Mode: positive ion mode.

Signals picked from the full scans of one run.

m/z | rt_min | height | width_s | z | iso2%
620.616 | 16.01 | 9.7e1 | 8 | - | -
367.289 | 16.02 | 2.1e2 | 4 | 1 | -
293.291 | 16.02 | 2.0e2 | 5 | 1 | -
619.612 | 16.02 | 1.1e2 | 5 | - | -
310.291 | 16.02 | 2.1e3 | 2 | - | -
311.311 | 16.02 | 1.2e3 | 4 | 1 | -
293.287 | 16.02 | 2.1e2 | 4 | 1 | -
310.826 | 16.02 | 7.2e1 | 3 | - | -
310.735 | 16.02 | 6.9e1 | 3 | - | -
313.282 | 16.03 | 7.8e1 | 4 | - | -
608.611 | 16.04 | 6.6e1 | 17 | - | -
144.985 | 16.05 | 6.7e1 | 45 | - | -
578.574 | 16.11 | 6.7e1 | 3 | - | -
580.584 | 16.12 | 6.9e1 | 9 | - | -
568.581 | 16.15 | 6.3e1 | 10 | - | -
337.334 | 16.16 | 3.6e2 | 5 | - | -
319.303 | 16.17 | 3.8e2 | 3 | - | -
336.323 | 16.18 | 1.3e3 | 3 | - | -
337.331 | 16.18 | 4.5e2 | 4 | - | -
290.214 | 16.18 | 7.6e1 | 4 | - | -
594.601 | 16.21 | 6.4e1 | 7 | - | -
592.583 | 16.24 | 6.6e1 | 40 | - | -
144.986 | 16.24 | 8.4e1 | 22 | - | -
611.188 | 16.46 | 6.4e1 | 6 | - | -
610.189 | 16.47 | 8.8e1 | 10 | - | -
324.329 | 16.52 | 2.0e2 | 3 | - | -
101.072 | 16.57 | 1.4e2 | 67 | - | -
144.986 | 16.65 | 7.7e1 | 41 | - | -
413.268 | 16.66 | 7.6e2 | 4 | 1 | 5
391.287 | 16.66 | 5.5e2 | 4 | 1 | -
803.547 | 16.66 | 1.4e2 | 3 | 1 | -
149.025 | 16.66 | 1.4e2 | 4 | - | -
279.163 | 16.67 | 6.9e1 | 3 | - | -
393.302 | 16.68 | 2.4e2 | 4 | - | -
536.170 | 16.80 | 1.7e2 | 6 | 1 | 35
360.333 | 16.98 | 8.1e1 | 4 | 1 | -
340.377 | 16.99 | 9.9e2 | 3 | - | -
340.171 | 16.99 | 2.1e2 | 3 | - | -
339.790 | 16.99 | 2.1e2 | 4 | - | -
340.268 | 16.99 | 1.7e2 | 3 | - | -
